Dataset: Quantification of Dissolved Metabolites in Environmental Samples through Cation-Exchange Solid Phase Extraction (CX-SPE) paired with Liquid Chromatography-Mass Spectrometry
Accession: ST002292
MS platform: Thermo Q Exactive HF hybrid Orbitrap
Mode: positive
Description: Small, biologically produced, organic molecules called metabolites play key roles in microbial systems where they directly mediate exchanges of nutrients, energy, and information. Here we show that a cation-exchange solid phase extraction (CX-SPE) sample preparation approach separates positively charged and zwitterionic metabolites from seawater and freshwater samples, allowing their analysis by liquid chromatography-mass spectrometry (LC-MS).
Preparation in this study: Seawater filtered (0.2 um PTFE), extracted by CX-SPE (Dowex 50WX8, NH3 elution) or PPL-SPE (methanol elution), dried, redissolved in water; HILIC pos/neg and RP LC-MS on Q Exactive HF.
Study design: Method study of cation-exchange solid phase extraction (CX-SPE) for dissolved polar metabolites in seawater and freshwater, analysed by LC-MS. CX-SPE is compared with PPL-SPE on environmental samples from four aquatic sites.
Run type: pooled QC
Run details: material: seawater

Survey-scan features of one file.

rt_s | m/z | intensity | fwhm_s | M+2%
529 | 168.946 | 1.7e4 | 9 | -
529 | 411.261 | 1.5e4 | 12 | -
530 | 112.062 | 8.3e4 | 14 | -
530 | 256.059 | 6.2e4 | 47 | -
530 | 475.143 | 4.5e4 | 52 | -
530 | 252.138 | 3.0e4 | 48 | -
530 | 229.199 | 2.1e4 | 14 | -
530 | 144.081 | 2.1e4 | 12 | -
530 | 106.066 | 1.9e4 | 5 | -
530 | 139.098 | 1.8e4 | 40 | -
530 | 113.060 | 1.7e4 | 13 | -
530 | 216.124 | 1.6e4 | 10 | -
531 | 252.025 | 2.9e4 | 42 | -
531 | 233.915 | 2.1e4 | 40 | -
531 | 108.056 | 1.9e4 | 7 | -
531 | 496.221 | 1.8e4 | 12 | -
531 | 175.098 | 1.7e4 | 18 | -
531 | 117.103 | 1.6e4 | 9 | -
531 | 297.160 | 1.4e4 | 9 | -
532 | 289.176 | 2.7e4 | 8 | -
532 | 350.612 | 2.5e4 | 12 | -
532 | 189.020 | 2.4e4 | 32 | -
532 | 429.198 | 2.3e4 | 13 | -
532 | 113.046 | 2.0e4 | 25 | -
533 | 166.086 | 2.8e4 | 37 | -
533 | 161.095 | 2.2e4 | 10 | -
533 | 134.097 | 2.1e4 | 10 | -
533 | 98.061 | 1.9e4 | 14 | -
533 | 469.704 | 1.9e4 | 18 | -
533 | 152.118 | 1.7e4 | 8 | -
534 | 120.081 | 3.9e4 | 11 | -
534 | 77.043 | 2.7e4 | 10 | -
534 | 317.111 | 2.2e4 | 15 | -
534 | 397.398 | 2.1e4 | 45 | -
534 | 315.301 | 2.0e4 | 44 | -
534 | 108.045 | 2.0e4 | 8 | -
534 | 132.056 | 1.8e4 | 19 | -
534 | 86.097 | 1.8e4 | 11 | -
535 | 113.035 | 9.2e4 | 10 | -
535 | 219.154 | 4.4e4 | 11 | -
535 | 439.211 | 4.0e4 | 197 | -
535 | 212.899 | 3.6e4 | 67 | -
535 | 211.296 | 3.4e4 | 58 | -
535 | 474.646 | 2.4e4 | 34 | -
535 | 103.956 | 1.9e4 | 11 | -
535 | 316.188 | 1.8e4 | 20 | -
535 | 318.301 | 1.7e4 | 8 | -
535 | 215.088 | 1.5e4 | 7 | -
536 | 136.971 | 4.9e4 | 58 | -
536 | 138.969 | 4.6e4 | 55 | -
536 | 525.653 | 3.4e4 | 9 | -
536 | 406.203 | 3.4e4 | 51 | -
536 | 108.081 | 2.0e4 | 24 | -
536 | 68.050 | 1.8e4 | 25 | -
536 | 127.076 | 1.7e4 | 10 | -
536 | 158.097 | 1.5e4 | 7 | -
537 | 456.156 | 2.6e4 | 39 | -
537 | 218.936 | 2.3e4 | 42 | -
537 | 85.040 | 2.3e4 | 7 | -
537 | 180.109 | 1.8e4 | 11 | -
537 | 401.207 | 1.5e4 | 12 | -
537 | 395.053 | 9.9e4 | 11 | -
537 | 461.139 | 9.1e4 | 44 | -
537 | 256.107 | 5.3e4 | 12 | -
537 | 453.012 | 2.5e4 | 11 | -
537 | 181.097 | 2.3e4 | 12 | -
537 | 97.065 | 2.0e4 | 48 | -
537 | 109.102 | 1.9e4 | 56 | -
537 | 164.107 | 1.5e4 | 15 | -
538 | 105.045 | 1.0e5 | 5 | -
538 | 467.147 | 6.2e4 | 42 | -
538 | 606.141 | 5.9e4 | 10 | -
538 | 420.108 | 4.0e4 | 11 | -
538 | 429.198 | 2.5e4 | 13 | -
538 | 100.087 | 2.2e4 | 30 | -
538 | 198.186 | 1.9e4 | 6 | -
538 | 168.066 | 1.7e4 | 17 | -
538 | 150.092 | 1.5e4 | 7 | -
539 | 252.049 | 6.9e4 | 46 | -
539 | 299.160 | 3.6e4 | 193 | -
539 | 140.034 | 2.6e4 | 42 | -
539 | 134.071 | 2.4e4 | 61 | -
539 | 554.632 | 2.3e4 | 7 | -
539 | 106.066 | 1.9e4 | 6 | -
539 | 449.088 | 1.9e4 | 8 | -
539 | 193.002 | 1.9e4 | 54 | -
539 | 244.118 | 1.8e4 | 38 | -
539 | 284.161 | 1.6e4 | 14 | -
540 | 78.956 | 3.1e4 | 167 | -
540 | 462.143 | 2.1e4 | 19 | -
540 | 411.261 | 1.8e4 | 14 | -
541 | 179.065 | 2.5e4 | 16 | -
541 | 272.152 | 1.6e4 | 14 | -
541 | 616.264 | 1.4e4 | 8 | -
542 | 485.135 | 1.9e4 | 8 | -
543 | 100.040 | 2.0e4 | 11 | -
543 | 121.029 | 2.0e4 | 46 | -
543 | 137.071 | 1.8e4 | 19 | -
543 | 336.147 | 1.8e4 | 11 | -
543 | 82.053 | 1.3e4 | 15 | -
544 | 165.055 | 5.6e4 | 9 | -
544 | 123.044 | 3.5e4 | 10 | -
544 | 119.049 | 2.6e4 | 14 | -
544 | 448.194 | 2.3e4 | 36 | -
544 | 117.103 | 2.0e4 | 7 | -
544 | 186.222 | 1.8e4 | 25 | -
544 | 217.107 | 1.7e4 | 25 | -
544 | 156.102 | 1.5e4 | 8 | -
544 | 195.113 | 1.3e4 | 6 | -
545 | 218.211 | 1.8e4 | 8 | -
545 | 335.158 | 1.7e4 | 9 | -
545 | 215.088 | 1.5e4 | 7 | -
545 | 126.086 | 1.5e4 | 8 | -
546 | 179.035 | 9.9e4 | 44 | -
546 | 136.076 | 9.4e4 | 12 | -
546 | 172.153 | 2.8e4 | 124 | -
546 | 157.134 | 1.7e4 | 7 | -
546 | 180.113 | 1.5e4 | 9 | -
547 | 352.047 | 3.6e4 | 50 | -
547 | 204.087 | 1.7e4 | 9 | -
548 | 116.071 | 9.4e4 | 4 | -
548 | 251.055 | 6.2e4 | 46 | -
548 | 154.134 | 3.0e4 | 19 | -
548 | 448.165 | 2.6e4 | 39 | -
548 | 178.986 | 1.7e4 | 9 | -
549 | 144.928 | 3.3e4 | 91 | -
549 | 400.888 | 2.2e4 | 41 | -
549 | 156.991 | 1.5e4 | 25 | -
550 | 154.050 | 2.2e4 | 17 | -
550 | 525.106 | 2.0e4 | 17 | -
550 | 168.946 | 1.4e4 | 8 | -
551 | 106.053 | 6.0e4 | 9 | -
551 | 279.159 | 2.2e4 | 7 | -
551 | 184.108 | 2.2e4 | 13 | -
551 | 261.121 | 1.9e4 | 8 | -
551 | 714.211 | 1.8e4 | 13 | -
551 | 160.108 | 1.7e4 | 9 | -
551 | 284.160 | 1.6e4 | 11 | -
552 | 155.082 | 4.9e4 | 15 | -
552 | 130.061 | 1.6e4 | 10 | -
554 | 76.076 | 2.1e4 | 51 | -
554 | 154.098 | 2.0e4 | 6 | -
554 | 180.045 | 2.0e4 | 41 | -
554 | 505.120 | 8.3e4 | 32 | -
554 | 106.053 | 5.8e4 | 53 | -
554 | 533.102 | 4.7e4 | 21 | -
555 | 133.062 | 2.5e4 | 14 | -
555 | 209.154 | 2.4e4 | 38 | -
555 | 247.177 | 2.2e4 | 12 | -
555 | 150.113 | 1.8e4 | 11 | -
555 | 108.056 | 1.8e4 | 16 | -
556 | 216.095 | 3.0e4 | 129 | -
556 | 608.668 | 2.8e4 | 10 | -
556 | 680.994 | 2.5e4 | 11 | -
556 | 591.060 | 2.2e4 | 9 | -
556 | 170.027 | 2.1e4 | 49 | -
556 | 289.176 | 2.0e4 | 21 | -
556 | 219.047 | 1.7e4 | 10 | -
556 | 196.866 | 1.5e4 | 7 | -
556 | 243.134 | 1.3e4 | 5 | -
557 | 211.105 | 9.6e4 | 17 | -
557 | 178.123 | 7.6e4 | 59 | -
557 | 563.080 | 7.2e4 | 19 | -
557 | 126.092 | 5.8e4 | 15 | -
557 | 308.010 | 3.2e4 | 22 | -
557 | 455.538 | 2.8e4 | 16 | -
557 | 124.040 | 2.6e4 | 73 | -
557 | 366.052 | 2.5e4 | 7 | -
557 | 154.087 | 2.1e4 | 34 | -
557 | 229.199 | 2.0e4 | 43 | -
557 | 127.050 | 1.9e4 | 26 | -
557 | 198.862 | 1.8e4 | 15 | -
557 | 113.060 | 1.7e4 | 7 | -
557 | 181.097 | 1.7e4 | 8 | -
557 | 175.098 | 1.4e4 | 9 | -
558 | 146.081 | 4.3e4 | 9 | -
558 | 467.909 | 4.1e4 | 15 | -
558 | 369.599 | 3.1e4 | 26 | -
558 | 485.516 | 2.7e4 | 14 | -
558 | 98.061 | 2.0e4 | 19 | -
558 | 290.072 | 1.8e4 | 7 | -
558 | 142.123 | 1.8e4 | 9 | -
558 | 245.150 | 1.7e4 | 9 | -
558 | 158.118 | 1.7e4 | 9 | -
558 | 141.066 | 1.6e4 | 8 | -
558 | 312.041 | 1.5e4 | 12 | -
559 | 398.579 | 5.4e4 | 17 | -
559 | 426.559 | 4.6e4 | 16 | -
559 | 562.083 | 3.3e4 | 18 | -
559 | 486.515 | 3.1e4 | 14 | -
559 | 133.064 | 3.0e4 | 23 | -
559 | 428.556 | 2.6e4 | 12 | -
559 | 353.988 | 2.4e4 | 14 | -
559 | 534.101 | 2.4e4 | 10 | -
559 | 220.133 | 2.1e4 | 37 | -
559 | 113.046 | 2.0e4 | 16 | -
559 | 156.102 | 1.7e4 | 9 | -
559 | 424.104 | 1.7e4 | 6 | -
559 | 514.496 | 1.6e4 | 6 | -
560 | 409.950 | 9.4e4 | 15 | -
